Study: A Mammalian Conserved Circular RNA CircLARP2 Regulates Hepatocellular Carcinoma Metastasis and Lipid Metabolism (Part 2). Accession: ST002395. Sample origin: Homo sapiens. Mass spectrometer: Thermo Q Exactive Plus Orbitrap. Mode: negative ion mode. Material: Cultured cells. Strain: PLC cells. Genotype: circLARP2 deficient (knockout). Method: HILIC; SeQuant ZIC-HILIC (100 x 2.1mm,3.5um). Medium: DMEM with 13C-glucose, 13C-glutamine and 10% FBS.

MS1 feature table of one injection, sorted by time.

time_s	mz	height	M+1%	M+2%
840	434.893	2.9e5	-	-
841	157.899	2.7e5	-	-
841	311.852	2.2e5	-	-
841	203.886	6.7e5	-	-
841	406.862	3.7e5	-	-
841	531.755	1.8e5	-	-
841	219.951	3.7e5	-	-
842	167.928	4.1e5	-	-
842	250.982	3.3e5	-	-
842	229.920	8.3e5	-	-
842	193.952	6.2e5	-	-
842	231.917	4.9e5	-	-
842	191.860	3.0e5	-	-
842	295.905	2.6e5	-	-
842	179.981	2.6e5	-	-
842	222.951	2.5e5	-	-
842	159.982	1.7e5	-	-
842	291.884	7.8e5	-	-
842	124.891	2.1e5	-	-
842	131.951	2.0e5	-	-
842	181.897	1.7e5	-	-
842	237.924	1.6e5	-	-
842	212.988	3.4e5	-	-
842	488.828	2.4e5	-	-
842	204.980	1.7e5	-	-
842	159.896	1.6e5	-	-
842	336.879	1.5e5	-	-
843	213.915	5.9e5	-	-
843	424.818	2.7e5	-	-
843	247.983	3.4e5	-	-
843	105.936	1.9e5	-	-
843	306.859	1.7e5	-	-
843	285.909	2.3e5	-	-
843	352.926	1.7e5	-	-
843	550.799	1.5e5	-	-
844	420.841	7.4e5	-	-
844	205.988	4.4e5	-	-
844	149.962	2.6e5	-	-
844	156.998	2.3e5	-	-
844	312.738	1.9e5	-	-
844	169.925	1.7e5	-	-
844	123.878	5.7e5	-	-
844	241.946	5.6e5	-	-
844	500.784	2.1e5	-	-
844	146.934	1.9e5	-	-
844	173.871	1.8e5	-	-
844	211.831	1.7e5	-	-
844	146.931	1.7e5	-	-
844	159.860	1.7e5	-	-
845	309.856	5.4e5	-	-
845	157.863	2.7e5	-	-
845	365.885	2.4e5	-	-
845	328.845	1.6e5	-	-
845	463.768	3.1e5	-	-
845	199.899	5.9e5	-	-
845	121.029	4.8e5	-	-
845	184.957	3.2e5	-	-
845	276.989	2.8e5	-	-
845	117.936	2.5e5	-	-
845	153.912	2.2e5	-	-
845	410.813	1.8e5	-	-
846	338.874	1.0e6	-	-
846	123.902	9.6e5	-	-
846	137.899	8.9e5	-	-
846	114.951	8.6e5	-	-
846	129.867	8.6e5	-	-
846	103.920	8.3e5	-	-
846	366.905	6.5e5	-	-
846	165.844	5.7e5	-	-
846	261.851	5.5e5	-	-
846	143.935	4.4e5	-	-
846	101.941	4.2e5	-	-
846	143.939	3.4e5	-	-
846	181.839	2.4e5	-	-
846	201.932	2.1e5	-	-
846	378.778	1.9e5	-	-
846	218.869	1.6e5	-	-
846	217.861	2.4e5	-	-
846	169.907	2.0e5	-	-
847	118.030	9.6e5	-	-
847	122.894	6.1e5	-	-
847	482.811	2.0e5	-	-
847	227.894	9.9e5	-	-
847	304.856	1.8e5	-	-
847	437.814	2.4e5	-	-
847	221.877	1.9e5	-	-
847	151.897	1.6e5	-	-
847	301.884	1.5e5	-	-
847	135.946	1.6e5	-	-
848	189.870	8.4e5	-	-
848	383.851	1.7e5	-	-
848	187.929	2.1e5	-	-
848	223.902	2.0e5	-	-
849	395.780	3.2e5	-	-
849	324.859	2.2e5	-	-
849	346.840	1.5e5	-	-
849	350.858	3.1e5	-	-
849	219.862	4.2e5	-	-
849	342.825	4.1e5	-	-
849	161.926	3.5e5	-	-
849	278.853	8.6e5	-	-
850	492.771	2.1e5	-	-
850	133.907	1.9e5	-	-
851	163.941	5.8e5	-	-
851	233.931	5.2e5	-	-
851	179.842	7.3e5	-	-
851	356.831	3.7e5	-	-
851	143.884	3.4e5	-	-
851	142.946	2.9e5	-	-
851	213.873	2.4e5	-	-
852	126.873	2.3e5	-	-
852	237.930	1.6e5	-	-
852	177.845	7.7e5	-	-
852	314.736	2.4e5	-	-
852	185.875	1.9e5	-	-
853	150.983	4.9e5	-	-
854	208.935	1.9e5	-	-
854	203.844	3.3e5	-	-
854	236.930	3.3e5	-	-
855	268.824	1.7e5	-	-
856	424.784	2.1e5	-	-
859	157.942	1.7e5	-	-
859	132.868	7.7e5	-	-
861	498.784	3.9e5	-	-
865	201.802	9.2e5	-	-
865	114.951	5.8e5	-	-
865	193.815	4.4e5	-	-
865	315.864	2.7e5	-	-
865	198.808	1.8e5	-	-
867	127.015	6.0e5	-	-
867	142.946	2.4e5	-	-
869	142.946	2.0e5	-	-
872	119.035	1.5e5	-	-
875	142.946	2.4e5	-	-
878	120.066	4.5e5	-	-
886	132.868	6.6e5	-	-
895	132.868	6.0e5	-	-
897	142.946	1.6e5	-	-
898	118.030	5.2e5	-	-
902	142.946	1.6e5	-	-
903	118.030	5.0e5	-	-
